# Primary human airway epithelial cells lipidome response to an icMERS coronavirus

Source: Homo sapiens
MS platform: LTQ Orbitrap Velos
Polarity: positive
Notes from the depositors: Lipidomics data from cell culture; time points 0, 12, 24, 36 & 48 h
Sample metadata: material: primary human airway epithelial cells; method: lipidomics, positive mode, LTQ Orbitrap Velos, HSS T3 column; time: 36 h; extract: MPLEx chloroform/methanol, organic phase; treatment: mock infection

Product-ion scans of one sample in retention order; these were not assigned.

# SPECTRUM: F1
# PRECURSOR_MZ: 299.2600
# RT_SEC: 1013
m/z|rel_int
281.303|100.0
239.244|21.0
263.304|17.9
199.104|14.8
243.258|12.0
253.242|8.4
225.229|7.6
211.224|6.1
193.185|5.7
179.198|5.6
270.302|5.4
265.102|4.7
175.217|4.2
195.132|4.1

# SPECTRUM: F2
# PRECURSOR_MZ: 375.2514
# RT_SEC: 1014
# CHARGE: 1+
m/z|rel_int
291.191|100.0
274.170|76.3
259.116|24.6
318.197|18.9
317.199|17.9
357.265|13.0
292.072|8.7
331.231|6.3
358.244|5.7
290.152|5.2

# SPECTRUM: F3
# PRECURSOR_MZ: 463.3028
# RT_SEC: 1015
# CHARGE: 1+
m/z|rel_int
447.226|100.0
406.312|69.4
446.446|58.7
405.435|24.2
404.385|17.9
429.319|11.7
371.223|10.7
379.206|10.0
423.351|7.6
445.651|7.3
377.337|7.1
407.436|7.0
447.983|6.0
401.369|6.0

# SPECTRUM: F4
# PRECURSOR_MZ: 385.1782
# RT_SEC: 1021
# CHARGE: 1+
m/z|rel_int
367.269|100.0
329.247|18.3
349.185|17.5
103.059|15.6
368.287|14.5
311.206|11.2
339.258|11.1
325.225|10.6
343.298|9.1
175.197|8.6
297.246|8.2
263.176|7.3
341.257|7.1
247.300|6.8

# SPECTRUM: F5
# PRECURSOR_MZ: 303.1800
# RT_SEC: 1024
m/z|rel_int
246.927|100.0
285.262|95.0
219.139|37.0
257.225|25.7
135.109|18.2
220.163|16.1
201.135|12.4
245.239|11.7
181.147|10.9
259.307|10.4
149.113|8.8
229.153|8.4
247.754|8.1
243.223|7.6

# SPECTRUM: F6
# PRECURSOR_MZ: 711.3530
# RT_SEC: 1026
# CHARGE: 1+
m/z|rel_int
693.676|100.0
651.448|88.1
385.235|83.9
692.948|68.8
653.412|49.9
626.415|39.6
694.368|33.7
676.355|33.5
668.171|32.0
613.739|31.6
590.290|30.9
650.262|26.5
625.378|26.3
371.237|25.9

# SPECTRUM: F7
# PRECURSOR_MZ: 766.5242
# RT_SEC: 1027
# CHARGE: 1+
m/z|rel_int
749.544|100.0
647.425|26.9
748.340|11.1
706.344|4.1

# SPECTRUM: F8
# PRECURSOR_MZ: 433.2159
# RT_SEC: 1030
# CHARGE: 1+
m/z|rel_int
193.101|100.0
98.984|37.5
115.054|24.0
105.033|20.5

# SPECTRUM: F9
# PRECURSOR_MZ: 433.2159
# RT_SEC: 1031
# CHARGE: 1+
m/z|rel_int
415.243|100.0
105.030|34.3
309.195|28.2
416.068|16.2
320.993|9.9
313.295|5.4
322.966|5.1
345.171|4.1

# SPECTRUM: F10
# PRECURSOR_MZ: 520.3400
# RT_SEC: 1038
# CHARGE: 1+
m/z|rel_int
502.437|100.0
184.046|79.7
503.400|39.9
511.964|10.4
460.255|7.0

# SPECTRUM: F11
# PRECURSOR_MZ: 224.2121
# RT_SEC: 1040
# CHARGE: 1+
m/z|rel_int
152.117|100.0
124.092|87.4
138.054|68.5
167.112|46.1
110.137|32.0
141.145|18.4
207.163|13.8
166.103|13.5
113.130|10.3
181.203|9.6
127.090|7.6
153.112|6.9
125.112|5.5
182.200|5.3

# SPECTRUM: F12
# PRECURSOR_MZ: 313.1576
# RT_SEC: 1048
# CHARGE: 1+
m/z|rel_int
295.093|100.0
217.103|69.5
235.161|24.7
91.046|21.5
285.333|17.2
148.971|14.4
295.913|7.1
205.082|5.7
257.206|5.0
253.187|4.7

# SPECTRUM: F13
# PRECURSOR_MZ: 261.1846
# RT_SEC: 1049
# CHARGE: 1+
m/z|rel_int
205.150|100.0
243.257|88.7
177.126|55.8
201.149|25.3
217.197|22.5
233.071|14.6
244.164|14.4
203.229|14.2
205.792|13.7
191.175|13.5
175.183|12.4
189.142|11.7
139.110|10.1
107.140|8.7

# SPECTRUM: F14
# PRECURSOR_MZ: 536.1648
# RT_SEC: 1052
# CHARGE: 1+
m/z|rel_int
299.061|100.0
281.051|56.2
149.045|47.8
415.036|44.5
344.976|20.2
167.055|16.9
359.027|15.5
221.084|11.1
476.869|9.6
223.063|9.5
417.856|9.2
341.018|7.5
239.095|5.3

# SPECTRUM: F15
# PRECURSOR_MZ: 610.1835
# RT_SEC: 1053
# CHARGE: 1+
m/z|rel_int
355.069|100.0
285.009|28.2
221.084|24.3
299.061|21.7
149.045|16.4
239.094|15.0
281.050|12.8
415.036|9.9
400.984|8.8
418.994|8.3
167.055|6.2
344.976|5.0

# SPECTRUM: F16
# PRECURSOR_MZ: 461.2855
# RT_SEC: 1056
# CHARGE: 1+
m/z|rel_int
443.340|100.0
405.262|37.5
444.307|25.3
401.258|21.5
419.269|19.9
341.159|16.1
387.255|14.8
348.388|11.7
399.266|10.4
377.114|9.1
452.500|9.1
321.229|8.9
403.259|8.4
417.903|8.3

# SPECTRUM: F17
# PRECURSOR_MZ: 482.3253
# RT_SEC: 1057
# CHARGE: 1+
m/z|rel_int
464.360|100.0
465.343|26.1
184.037|23.8
195.110|7.2

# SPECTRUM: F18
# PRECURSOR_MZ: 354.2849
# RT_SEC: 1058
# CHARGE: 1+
m/z|rel_int
103.057|100.0
175.099|58.3
337.358|36.6

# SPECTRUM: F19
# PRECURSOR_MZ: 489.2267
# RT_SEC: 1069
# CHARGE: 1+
m/z|rel_int
383.161|100.0
293.067|74.8
369.153|71.4
229.050|33.4
105.109|32.4
265.052|24.7
471.194|23.9
118.990|21.2
247.104|20.9
233.039|20.1
377.275|18.2
209.104|12.7
429.233|10.4
207.069|9.7

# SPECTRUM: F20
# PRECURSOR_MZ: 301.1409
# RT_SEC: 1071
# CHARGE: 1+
m/z|rel_int
283.327|100.0
282.282|35.8
240.237|25.9
245.196|24.9
149.065|18.3
240.980|16.0
135.115|12.3
284.186|9.8
217.165|9.1
256.901|9.0
259.014|8.2
161.108|7.9
202.954|7.2
151.120|7.1

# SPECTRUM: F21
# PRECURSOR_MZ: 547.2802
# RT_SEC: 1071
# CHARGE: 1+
m/z|rel_int
184.073|100.0
133.085|13.0
462.387|9.6
461.382|8.7
349.259|6.6
292.237|5.8
461.253|4.2

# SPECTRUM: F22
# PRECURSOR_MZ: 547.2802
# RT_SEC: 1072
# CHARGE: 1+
m/z|rel_int
531.463|100.0
530.294|44.2
183.981|19.7
461.330|17.9
436.371|11.2
488.084|10.4
443.370|7.7
493.384|6.1
490.214|6.1
393.281|5.0
540.051|4.6
435.285|4.1
349.207|4.1
510.508|4.0

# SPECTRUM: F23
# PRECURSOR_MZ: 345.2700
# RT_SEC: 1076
m/z|rel_int
156.130|100.0
328.176|47.9
327.157|15.6
310.158|8.0
292.273|4.1

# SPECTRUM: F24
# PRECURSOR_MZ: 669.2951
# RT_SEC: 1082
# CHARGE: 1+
m/z|rel_int
286.990|100.0
489.238|11.4
328.832|10.7
369.181|10.1
371.156|8.5
369.009|7.6
413.956|7.2
161.059|6.7
397.933|6.4
384.073|6.1
111.927|6.0
229.076|5.8
416.672|5.8
215.957|5.6

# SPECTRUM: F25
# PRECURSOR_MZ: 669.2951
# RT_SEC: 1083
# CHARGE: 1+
m/z|rel_int
613.315|100.0
621.383|72.8
652.274|53.1
565.335|47.3
651.215|46.3
571.504|38.3
287.054|28.1
609.406|18.8
371.164|16.5
611.474|14.3
595.309|13.0
581.324|12.2
606.376|11.0
633.664|9.7

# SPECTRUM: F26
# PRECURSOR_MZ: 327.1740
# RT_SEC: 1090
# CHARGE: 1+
m/z|rel_int
207.081|100.0
309.204|29.1
267.242|16.4
251.014|13.2
225.164|12.6
295.265|12.1
249.111|10.1
169.093|8.6
253.168|8.4
205.196|8.0
285.248|6.0
310.227|4.2

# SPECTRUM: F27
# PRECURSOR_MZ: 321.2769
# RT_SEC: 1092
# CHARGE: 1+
m/z|rel_int
209.117|100.0
303.257|79.2
285.279|11.2
275.285|7.7
263.165|6.2
277.282|6.2
261.159|6.0
133.123|5.5
279.049|5.3
191.170|4.8
265.213|4.6
237.217|4.5
207.086|4.2
195.144|4.2

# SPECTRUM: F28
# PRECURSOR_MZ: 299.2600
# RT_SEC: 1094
m/z|rel_int
281.180|100.0
263.262|28.0
253.208|15.2
239.132|14.5
199.075|13.5
282.156|12.9
243.147|9.1
257.172|8.7
225.151|8.4
144.132|8.3
169.057|7.4
258.133|6.4
240.184|6.3
139.123|6.3

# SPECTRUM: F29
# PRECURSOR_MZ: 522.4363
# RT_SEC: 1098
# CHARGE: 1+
m/z|rel_int
505.463|100.0
289.179|23.1
504.818|22.2
145.034|13.9
433.416|9.3
361.233|7.1
217.019|5.1

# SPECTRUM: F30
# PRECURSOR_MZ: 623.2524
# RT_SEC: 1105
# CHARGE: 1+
m/z|rel_int
567.189|100.0
623.251|40.0
393.085|30.2
255.077|15.1
525.179|12.9
449.148|12.7
175.111|12.6
369.181|11.2
313.119|9.2
581.241|8.7
435.095|5.1
